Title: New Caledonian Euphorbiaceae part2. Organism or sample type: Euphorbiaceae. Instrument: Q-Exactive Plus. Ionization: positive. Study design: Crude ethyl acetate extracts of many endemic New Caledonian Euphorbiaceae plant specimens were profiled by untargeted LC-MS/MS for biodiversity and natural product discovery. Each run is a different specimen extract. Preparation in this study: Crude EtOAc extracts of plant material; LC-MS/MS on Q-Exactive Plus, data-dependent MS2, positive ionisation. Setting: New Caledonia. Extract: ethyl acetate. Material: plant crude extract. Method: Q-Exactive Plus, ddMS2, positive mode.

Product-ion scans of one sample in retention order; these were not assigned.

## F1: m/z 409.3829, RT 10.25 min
**Strong (>10%)** 81.070,95.086,107.086,109.101,121.101,123.117,135.117,137.132,149.132,163.148

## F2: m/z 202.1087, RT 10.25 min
**Strong (>10%)** 120.056,161.082,202.109
**Weak (<10%)** 79.030,93.045,121.064,134.071,162.089,175.098,179.093

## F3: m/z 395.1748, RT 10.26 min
**Strong (>10%)** 98.097,182.154,311.117
**Weak (<10%)** 57.070,81.070,96.081,99.100,294.091,312.120,395.175

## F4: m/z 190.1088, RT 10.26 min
**Strong (>10%)** 80.050,107.061,108.056,122.071,148.087,149.082,150.089,163.098,173.082,190.108

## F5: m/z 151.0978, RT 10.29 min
**Strong (>10%)** 67.030,109.076,110.072,111.079,124.087,134.071,151.098
**Weak (<10%)** 68.050,69.045,83.061

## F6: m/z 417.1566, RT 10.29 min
**Strong (>10%)** 98.097,182.154,417.156
**Weak (<10%)** 64.097,99.100,150.067,151.075,236.011,311.294,385.236

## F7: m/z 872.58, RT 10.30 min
**Strong (>10%)** 459.217,460.222,533.254,534.258,592.267,593.274,594.278
**Weak (<10%)** 461.230,535.261,595.281

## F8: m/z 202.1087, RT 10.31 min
**Strong (>10%)** 120.056,161.082,202.109
**Weak (<10%)** 79.030,93.045,121.064,134.072,162.088,175.098,179.093

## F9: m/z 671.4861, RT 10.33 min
**Strong (>10%)** 57.071,517.461,541.459,567.438,585.448,586.452
**Weak (<10%)** 149.096,257.151,542.464,568.442

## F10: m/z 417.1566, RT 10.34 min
**Strong (>10%)** 98.097,182.153,417.157
**Weak (<10%)** 116.053,126.076,151.075,236.010,309.751,311.292,385.234

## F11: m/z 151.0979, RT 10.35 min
**Strong (>10%)** 67.030,69.045,83.061,109.076,110.072,111.079,124.087,134.071,151.098
**Weak (<10%)** 68.050

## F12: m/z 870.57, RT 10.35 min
**Strong (>10%)** 459.217,519.238,533.254,592.267,593.275
**Weak (<10%)** 460.223,492.251,531.239,532.244,591.259

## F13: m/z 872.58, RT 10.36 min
**Strong (>10%)** 459.217,460.222,533.255,534.258,592.268,593.274,594.279
**Weak (<10%)** 461.229,520.243,535.261

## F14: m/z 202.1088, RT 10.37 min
**Strong (>10%)** 120.056,161.082,202.109
**Weak (<10%)** 79.030,93.045,114.956,121.064,134.071,162.088,179.093

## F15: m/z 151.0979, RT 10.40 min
**Strong (>10%)** 68.050,69.045,109.076,110.072,111.079,124.087,134.071,151.098
**Weak (<10%)** 67.030,83.061

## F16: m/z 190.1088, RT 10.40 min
**Strong (>10%)** 67.030,80.050,107.061,108.056,122.072,148.087,149.082,150.090,163.098,190.108

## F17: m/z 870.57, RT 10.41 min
**Strong (>10%)** 459.218,460.224,519.239,531.239,533.255,592.268,593.275
**Weak (<10%)** 492.252,532.245,534.258

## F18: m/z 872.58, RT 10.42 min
**Strong (>10%)** 459.218,460.222,533.254,534.258,592.268,593.275,594.278
**Weak (<10%)** 461.230,519.239,535.260

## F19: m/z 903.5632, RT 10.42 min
**Strong (>10%)** 459.218,460.224,519.241,531.240,533.255,565.243,591.260,592.268,593.262,625.265

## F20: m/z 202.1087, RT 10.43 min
**Strong (>10%)** 120.056,161.082,202.109
**Weak (<10%)** 79.030,93.045,114.956,121.064,134.071,162.088,179.093

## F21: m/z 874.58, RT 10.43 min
**Strong (>10%)** 460.221,461.226,533.254,534.258,535.261,536.264,593.272,594.277,595.281,596.284

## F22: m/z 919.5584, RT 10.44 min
**Strong (>10%)** 475.213,535.233,547.233,548.242,549.251,550.256,581.239,607.255,608.263,609.267

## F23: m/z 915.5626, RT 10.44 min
**Strong (>10%)** 531.240,549.250,550.253,577.245,578.248,591.262,608.263,609.270,610.276,637.266

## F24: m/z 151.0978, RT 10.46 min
**Strong (>10%)** 67.030,68.050,69.045,109.077,110.072,111.080,124.087,134.071,151.098
**Weak (<10%)** 83.061

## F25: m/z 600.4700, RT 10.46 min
**Strong (>10%)** 600.468
**Weak (<10%)** 65.926,65.931,65.935,231.098,308.068,339.366,347.184,348.189,549.015

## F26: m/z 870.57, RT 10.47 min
**Strong (>10%)** 459.218,519.239,533.255,592.268,593.276
**Weak (<10%)** 460.224,492.252,531.240,532.245,591.260

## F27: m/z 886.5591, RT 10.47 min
**Strong (>10%)** 475.211,476.218,535.233,547.234,548.239,549.250,550.254,607.254,608.263,609.267

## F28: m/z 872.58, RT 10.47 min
**Strong (>10%)** 459.218,460.223,533.255,534.258,592.268,593.275,594.279
**Weak (<10%)** 461.230,535.261,595.282

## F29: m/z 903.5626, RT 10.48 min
**Strong (>10%)** 459.218,460.224,519.241,531.240,533.257,565.244,591.260,592.269,597.271,625.266

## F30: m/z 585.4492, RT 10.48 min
**Strong (>10%)** 541.459,542.464,585.449
**Weak (<10%)** 71.086,333.168,503.494,533.027,537.586,557.458,558.459

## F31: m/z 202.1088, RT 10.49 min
**Strong (>10%)** 120.056,161.082,202.109
**Weak (<10%)** 79.030,93.045,114.956,121.064,134.071,162.088,179.093

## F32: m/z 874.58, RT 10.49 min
**Strong (>10%)** 460.221,461.225,533.255,534.258,535.261,536.264,593.273,594.277,595.281,596.285

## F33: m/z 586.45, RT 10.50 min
**Strong (>10%)** 541.459,542.463,586.453
**Weak (<10%)** 95.086,333.168,334.169,517.465,543.466,557.457,558.459

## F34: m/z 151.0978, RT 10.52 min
**Strong (>10%)** 67.030,68.050,109.077,110.072,111.080,124.087,134.071,151.098
**Weak (<10%)** 69.045,83.061

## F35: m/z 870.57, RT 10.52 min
**Strong (>10%)** 459.218,460.224,519.239,531.239,533.255,592.268,593.276
**Weak (<10%)** 492.252,532.245,591.260

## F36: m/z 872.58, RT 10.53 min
**Strong (>10%)** 459.218,460.222,533.254,534.258,592.267,593.274,594.278
**Weak (<10%)** 461.230,519.239,535.261

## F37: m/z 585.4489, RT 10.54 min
**Strong (>10%)** 64.024,64.028,541.460,542.459,585.450
**Weak (<10%)** 60.941,215.215,333.166,499.941,557.450

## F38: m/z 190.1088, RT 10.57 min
**Strong (>10%)** 66.034,67.030,80.050,107.061,108.056,122.071,148.087,149.082,150.090,190.108

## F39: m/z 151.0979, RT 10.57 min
**Strong (>10%)** 67.030,68.050,69.045,109.076,110.072,111.079,124.087,134.071,151.098
**Weak (<10%)** 84.056

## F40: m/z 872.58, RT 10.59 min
**Strong (>10%)** 459.217,460.222,533.254,534.258,592.268,593.274,594.278
**Weak (<10%)** 461.229,519.237,535.262

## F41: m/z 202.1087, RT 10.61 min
**Strong (>10%)** 120.056,161.082,202.108
**Weak (<10%)** 79.030,93.045,114.956,121.064,134.071,162.088,179.093

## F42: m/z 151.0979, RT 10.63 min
**Strong (>10%)** 68.050,69.045,109.077,110.072,111.079,124.087,134.071,151.098
**Weak (<10%)** 67.030,83.061

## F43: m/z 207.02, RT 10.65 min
**Strong (>10%)** 115.964,133.975,137.082
**Weak (<10%)** 95.061,116.973,148.087,165.077,165.113,179.093,184.001

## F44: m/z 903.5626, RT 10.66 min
**Strong (>10%)** 459.217,460.225,461.231,492.252,505.219,519.238,520.244,533.255,547.271,635.287

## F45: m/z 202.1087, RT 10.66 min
**Strong (>10%)** 120.056,161.082,202.109
**Weak (<10%)** 79.030,93.045,114.956,121.064,134.071,162.089,179.093

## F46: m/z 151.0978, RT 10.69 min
**Strong (>10%)** 67.030,69.045,109.076,110.072,111.079,124.087,134.071,151.098
**Weak (<10%)** 68.050,83.061

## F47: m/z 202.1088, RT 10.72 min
**Strong (>10%)** 120.056,161.082,202.109
**Weak (<10%)** 79.030,93.045,114.957,121.064,134.071,162.089,179.093

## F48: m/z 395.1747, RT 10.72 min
**Strong (>10%)** 98.097,182.154,311.117
**Weak (<10%)** 57.071,81.070,96.081,99.100,293.106,312.119,395.173

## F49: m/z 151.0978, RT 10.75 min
**Strong (>10%)** 69.045,109.076,110.072,111.079,124.087,134.071,151.098
**Weak (<10%)** 67.030,68.050,83.061

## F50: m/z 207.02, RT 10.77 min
**Strong (>10%)** 115.964,133.975,137.082
**Weak (<10%)** 95.061,97.077,124.087,148.087,165.113,179.093,184.002

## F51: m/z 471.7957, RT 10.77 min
**Strong (>10%)** 63.994
**Weak (<10%)** 58.953,69.071,153.868,176.163,361.236,399.785

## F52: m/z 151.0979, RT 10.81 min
**Strong (>10%)** 67.030,83.061,109.076,110.072,111.080,124.087,134.071,151.098
**Weak (<10%)** 68.050,69.045

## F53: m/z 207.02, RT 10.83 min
**Strong (>10%)** 115.964,133.975,137.082
**Weak (<10%)** 95.061,116.973,124.087,148.087,161.082,165.113,179.092

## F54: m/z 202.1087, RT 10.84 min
**Strong (>10%)** 120.056,161.082,202.109
**Weak (<10%)** 79.030,93.045,114.956,121.064,134.071,162.088,175.098

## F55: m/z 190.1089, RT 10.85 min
**Strong (>10%)** 67.030,80.050,107.061,108.056,122.072,148.087,149.082,150.090,163.098,190.108

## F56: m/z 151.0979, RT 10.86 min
**Strong (>10%)** 68.050,109.076,110.072,111.079,124.087,134.071,151.098
**Weak (<10%)** 67.030,69.045,83.061

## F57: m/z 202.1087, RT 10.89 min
**Strong (>10%)** 120.056,161.082,202.109
**Weak (<10%)** 79.030,93.045,114.956,121.064,134.071,162.088,179.093

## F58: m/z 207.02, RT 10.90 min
**Strong (>10%)** 115.964,133.975,137.082
**Weak (<10%)** 95.061,112.087,124.087,148.087,165.113,179.092,184.001

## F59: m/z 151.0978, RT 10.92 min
**Strong (>10%)** 67.030,68.050,69.045,109.077,110.072,111.079,124.087,134.071,151.098
**Weak (<10%)** 83.061

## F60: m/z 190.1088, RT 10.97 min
**Strong (>10%)** 67.030,80.050,107.061,122.072,148.087,149.082,150.090,163.098,173.082,190.108

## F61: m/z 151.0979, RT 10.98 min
**Strong (>10%)** 67.030,68.050,69.045,83.061,109.077,110.072,111.079,124.087,134.071,151.098

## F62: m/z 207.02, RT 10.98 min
**Strong (>10%)** 115.964,133.975,137.082
**Weak (<10%)** 95.061,148.087,150.103,161.083,165.077,179.093,184.001
